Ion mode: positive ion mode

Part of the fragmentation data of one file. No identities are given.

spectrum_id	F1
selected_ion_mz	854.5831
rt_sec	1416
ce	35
m/z	Intensity %
291.230	12
335.256	6
353.216	3
711.415	4
749.501	3
793.530	4
795.489	4
837.556	68
838.560	10
854.592	100

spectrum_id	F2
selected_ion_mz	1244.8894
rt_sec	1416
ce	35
m/z	Intensity %
485.264	7
540.475	31
541.479	4
544.337	24
545.341	3
664.468	41
665.471	8
723.541	100
724.544	22

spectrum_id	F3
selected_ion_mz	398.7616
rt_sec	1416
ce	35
m/z	Intensity %
184.073	4
199.073	12
299.161	51
300.165	3
319.194	100
320.197	21
337.205	73
338.208	15
360.221	10
381.315	4

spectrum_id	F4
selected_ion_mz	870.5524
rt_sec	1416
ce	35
m/z	Intensity %
502.329	20
506.360	51
507.364	6
586.281	47
587.285	5
590.313	9
603.534	20
765.473	7
824.547	100
825.550	17

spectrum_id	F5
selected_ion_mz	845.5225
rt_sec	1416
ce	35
m/z	Intensity %
507.278	1
595.329	1
773.429	5
785.547	3
786.551	2
827.435	1
828.444	1
845.522	100

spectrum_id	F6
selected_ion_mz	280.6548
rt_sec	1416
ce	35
m/z	Intensity %
81.070	20
95.086	32
96.089	24
109.101	20
196.141	22
210.157	34
224.173	32
240.100	65
244.214	69
262.225	100

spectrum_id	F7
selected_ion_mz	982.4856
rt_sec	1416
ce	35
m/z	Intensity %
620.331	46
652.338	32
670.347	59
867.528	100
964.602	53

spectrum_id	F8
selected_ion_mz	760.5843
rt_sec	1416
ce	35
m/z	Intensity %
547.331	22
613.554	15
614.558	24
617.424	100
618.428	14
635.536	57
636.539	95
637.473	14
742.572	32
743.567	64

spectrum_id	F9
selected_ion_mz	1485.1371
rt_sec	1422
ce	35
m/z	Intensity %
701.559	47
702.562	13
727.572	9
780.551	11
783.571	7
784.585	100
785.588	20
798.600	7
967.651	78
968.654	28

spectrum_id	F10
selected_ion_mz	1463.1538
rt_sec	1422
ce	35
m/z	Intensity %
705.591	46
706.594	10
758.570	100
759.573	28
760.576	11
772.585	7
941.636	62
942.639	26
943.643	8
944.645	8

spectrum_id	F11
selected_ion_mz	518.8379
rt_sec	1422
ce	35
m/z	Intensity %
184.073	3
262.252	13
264.269	2
280.263	11
395.210	2
459.251	54
460.254	10
475.216	4
500.482	100
501.486	28

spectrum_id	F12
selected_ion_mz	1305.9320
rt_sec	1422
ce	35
m/z	Intensity %
522.355	33
523.359	30
524.362	13
784.585	39
785.589	100
786.593	100
787.597	33
888.688	12
889.692	17
890.697	9

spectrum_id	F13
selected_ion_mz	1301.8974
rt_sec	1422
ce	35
m/z	Intensity %
485.264	10
544.338	28
545.341	4
597.485	28
598.489	4
721.478	27
722.481	5
772.586	4
780.552	100
781.554	26

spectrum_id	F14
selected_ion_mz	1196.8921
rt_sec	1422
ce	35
m/z	Intensity %
496.340	37
504.345	12
522.355	47
675.544	97
676.547	24
679.405	28
701.559	100
702.563	24
705.421	31
778.642	12

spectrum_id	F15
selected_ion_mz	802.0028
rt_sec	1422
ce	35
m/z	Intensity %
504.344	16
511.792	7
512.294	3
522.355	6
536.371	4
541.329	100
541.830	53
542.332	11
560.302	3
783.573	3

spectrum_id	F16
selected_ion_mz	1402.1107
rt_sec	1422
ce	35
m/z	Intensity %
683.549	4
701.559	100
702.563	25
715.575	3
884.626	50
885.629	18

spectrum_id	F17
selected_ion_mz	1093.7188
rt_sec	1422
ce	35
m/z	Intensity %
504.344	15
522.354	79
523.357	9
536.370	4
554.359	16
572.370	100
573.373	13
586.385	5
625.454	6
675.470	9

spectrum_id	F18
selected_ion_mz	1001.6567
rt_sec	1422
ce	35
m/z	Intensity %
480.344	60
481.348	5
494.360	2
504.344	12
522.355	100
523.358	11
536.371	2
583.444	4
625.455	4

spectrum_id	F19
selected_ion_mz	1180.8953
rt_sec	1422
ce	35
m/z	Intensity %
480.345	42
481.347	4
572.371	6
610.372	4
663.411	18
683.549	4
701.559	100
702.562	24
804.659	9
805.662	3

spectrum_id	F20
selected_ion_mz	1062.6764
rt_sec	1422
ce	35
m/z	Intensity %
504.344	12
536.370	37
537.374	9
541.328	34
541.829	16
802.002	100
802.504	94
803.005	35
978.550	42
979.553	17

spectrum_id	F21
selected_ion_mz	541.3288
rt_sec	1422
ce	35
m/z	Intensity %
240.099	8
339.289	10
502.787	12
504.280	13
504.344	60
505.348	15
511.792	100
512.293	48
512.795	10
522.355	10

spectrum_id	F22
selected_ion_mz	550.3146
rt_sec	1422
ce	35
m/z	Intensity %
184.073	3
504.345	34
505.348	10
519.201	5
522.355	100
523.358	21
524.362	2
541.310	2

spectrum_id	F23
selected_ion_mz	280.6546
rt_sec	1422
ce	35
m/z	Intensity %
104.107	23
112.991	10
158.039	6
169.045	14
184.073	28
240.099	100
241.103	7
245.226	7
263.237	16
272.151	13

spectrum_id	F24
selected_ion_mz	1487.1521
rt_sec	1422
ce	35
m/z	Intensity %
701.559	51
702.562	14
729.591	8
758.570	19
786.600	100
787.604	20
800.616	9
941.635	11
969.666	86
970.670	31

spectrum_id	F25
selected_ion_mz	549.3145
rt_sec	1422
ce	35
m/z	Intensity %
184.072	4
504.344	100
505.348	22
520.248	5
522.355	82
523.358	15
531.380	18
539.807	5
540.309	14
540.811	7

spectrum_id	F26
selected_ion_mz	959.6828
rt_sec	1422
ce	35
m/z	Intensity %
480.345	100
481.348	12
494.361	3
522.355	3
583.444	6

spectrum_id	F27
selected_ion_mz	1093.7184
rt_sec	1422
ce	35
m/z	Intensity %
504.345	14
522.355	75
523.358	10
536.371	4
554.360	17
572.371	100
573.373	15
586.386	5
625.455	8
675.471	9

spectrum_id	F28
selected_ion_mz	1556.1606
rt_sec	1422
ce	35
m/z	Intensity %
758.569	97
759.573	23
760.575	7
772.585	21
784.584	9
797.598	7
798.601	100
799.603	15
812.616	12
1497.082	8

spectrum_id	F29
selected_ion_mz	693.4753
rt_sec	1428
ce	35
m/z	Intensity %
525.288	4
675.474	2
676.478	1
693.475	100

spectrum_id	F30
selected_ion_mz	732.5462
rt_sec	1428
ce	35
m/z	Intensity %
265.164	3
309.190	4
353.216	4
397.242	2
459.279	5
503.306	6
547.332	100
548.335	16
715.519	2

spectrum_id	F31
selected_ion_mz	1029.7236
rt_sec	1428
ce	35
m/z	Intensity %
504.345	8
508.376	100
509.379	24
522.355	43
523.358	11
536.371	4
611.475	6
612.479	3
625.455	6
626.458	2

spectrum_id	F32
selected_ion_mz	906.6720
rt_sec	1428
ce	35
m/z	Intensity %
291.215	23
349.257	22
407.299	22
425.309	2
465.340	14
523.383	14
581.425	6
639.467	4
889.645	100
890.648	24

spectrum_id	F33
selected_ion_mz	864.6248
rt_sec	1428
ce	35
m/z	Intensity %
309.189	4
353.215	4
397.241	4
441.268	3
544.336	4
591.357	5
635.383	7
679.410	100
680.413	10
805.496	2

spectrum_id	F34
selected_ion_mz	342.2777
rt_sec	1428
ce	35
m/z	Intensity %
184.073	100
185.077	5
223.163	3
256.263	11
262.253	49
263.256	9
283.263	23
284.267	3
307.239	3
314.246	5

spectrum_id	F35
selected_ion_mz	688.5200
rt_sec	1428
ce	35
m/z	Intensity %
265.164	2
309.190	3
353.216	2
415.253	4
459.279	6
503.305	100
504.309	11
671.493	3

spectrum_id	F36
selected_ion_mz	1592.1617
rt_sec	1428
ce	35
m/z	Intensity %
758.569	77
759.573	14
772.585	9
784.585	14
806.568	8
808.584	17
833.585	5
834.600	100
835.603	14
848.616	10

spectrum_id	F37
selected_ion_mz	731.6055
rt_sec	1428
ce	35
m/z	Intensity %
459.279	3
503.305	6
547.331	100
654.521	2
713.594	86
714.597	23
715.519	5

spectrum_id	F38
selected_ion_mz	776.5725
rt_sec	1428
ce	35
m/z	Intensity %
265.163	3
309.190	4
353.216	4
397.242	3
503.305	5
547.331	7
591.358	100
592.361	16
652.599	13
759.546	2

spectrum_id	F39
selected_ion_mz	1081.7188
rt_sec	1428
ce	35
m/z	Intensity %
492.345	12
510.355	69
511.358	8
554.361	17
560.312	15
572.371	100
573.374	14
586.386	5
613.455	7
675.470	8

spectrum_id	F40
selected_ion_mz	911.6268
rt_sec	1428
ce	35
m/z	Intensity %
911.627	100

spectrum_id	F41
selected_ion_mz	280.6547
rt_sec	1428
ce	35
m/z	Intensity %
104.107	23
169.045	50
178.051	14
184.073	28
240.099	100
241.103	8
245.226	6
263.237	15
264.150	12
272.151	6

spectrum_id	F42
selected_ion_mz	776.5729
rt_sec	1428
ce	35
m/z	Intensity %
309.190	6
353.216	6
547.332	8
591.358	100
592.361	19
653.474	6
718.513	9
758.567	23
759.546	21
760.549	6

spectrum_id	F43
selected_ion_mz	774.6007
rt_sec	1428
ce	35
m/z	Intensity %
633.521	13
649.515	20
650.519	51
650.584	100
651.531	61
651.589	22
687.386	8
688.388	8
731.498	40
732.501	11

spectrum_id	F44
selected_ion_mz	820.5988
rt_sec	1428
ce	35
m/z	Intensity %
309.189	4
353.215	4
397.242	4
441.268	3
547.331	5
591.357	7
635.383	100
636.387	12
637.515	3
760.532	3

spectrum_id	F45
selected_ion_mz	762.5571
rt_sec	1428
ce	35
m/z	Intensity %
243.231	7
287.258	12
353.217	6
591.358	12
618.429	11
621.485	7
703.466	7
744.568	8
745.529	100
746.535	20

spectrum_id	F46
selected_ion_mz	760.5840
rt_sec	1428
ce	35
m/z	Intensity %
547.331	21
591.357	18
592.360	22
613.554	13
614.558	19
617.424	100
618.428	16
635.536	49
636.539	74
743.566	54

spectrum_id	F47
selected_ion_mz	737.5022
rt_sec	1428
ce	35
m/z	Intensity %
569.314	2
613.517	1
719.502	1
737.502	100

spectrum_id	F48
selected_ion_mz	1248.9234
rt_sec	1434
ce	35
m/z	Intensity %
530.360	14
548.371	51
549.375	7
562.387	4
701.559	100
702.562	26
731.437	34
732.441	7
804.658	14
805.663	5

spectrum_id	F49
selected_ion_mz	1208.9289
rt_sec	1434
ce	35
m/z	Intensity %
490.366	5
508.376	87
509.379	11
522.392	5
691.443	28
692.447	6
701.559	100
702.563	29
804.659	13
805.663	5

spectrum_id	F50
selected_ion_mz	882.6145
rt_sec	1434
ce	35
m/z	Intensity %
291.232	43
309.191	7
317.247	8
335.258	19
353.217	8
711.414	9
793.530	8
815.511	24
837.557	100
838.559	31

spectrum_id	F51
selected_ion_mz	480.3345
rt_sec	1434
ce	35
m/z	Intensity %
291.231	3
330.737	3
339.289	3
400.237	3
408.751	100
409.252	44
409.754	8
462.296	7
471.821	47
472.323	16

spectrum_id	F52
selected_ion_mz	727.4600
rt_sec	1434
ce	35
m/z	Intensity %
287.146	1
375.198	2
463.251	3
479.246	1
507.277	1
601.319	2
641.350	9
655.366	1
668.498	2
727.460	100

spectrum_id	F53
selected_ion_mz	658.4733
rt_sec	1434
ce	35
m/z	Intensity %
227.200	100
228.204	7
271.227	3
359.279	6
459.280	2
475.303	2
599.294	24
600.298	5
641.446	82
642.450	14

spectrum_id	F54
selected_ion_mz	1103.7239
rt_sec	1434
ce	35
m/z	Intensity %
492.345	9
510.355	45
511.358	6
524.371	3
594.377	100
595.380	17
608.392	4
697.476	9
698.479	3

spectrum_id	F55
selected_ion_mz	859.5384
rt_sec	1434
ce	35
m/z	Intensity %
419.224	1
507.277	1
567.298	1
595.329	2
611.324	1
733.398	1
773.429	7
787.445	1
799.521	1
859.538	100

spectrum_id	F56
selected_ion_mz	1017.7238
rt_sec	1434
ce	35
m/z	Intensity %
492.344	7
506.361	4
507.364	5
508.375	100
509.379	16
510.354	37
511.358	7
524.370	3
611.475	7
613.454	5

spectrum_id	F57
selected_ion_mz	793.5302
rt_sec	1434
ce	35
m/z	Intensity %
247.203	24
291.230	100
299.183	16
309.189	20
335.256	51
353.215	21
397.241	17
667.389	36
705.477	27
749.503	43

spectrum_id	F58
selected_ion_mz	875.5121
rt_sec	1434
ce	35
m/z	Intensity %
789.403	4
815.511	1
831.475	1
875.512	100

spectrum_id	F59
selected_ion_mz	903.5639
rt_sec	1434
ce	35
m/z	Intensity %
463.250	1
551.302	1
611.323	1
639.355	2
655.350	1
777.423	1
817.455	6
831.471	1
903.564	100

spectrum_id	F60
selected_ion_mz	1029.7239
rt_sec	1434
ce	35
m/z	Intensity %
504.345	7
507.364	2
508.376	100
509.379	14
522.355	39
523.358	7
536.371	3
611.476	7
625.455	5
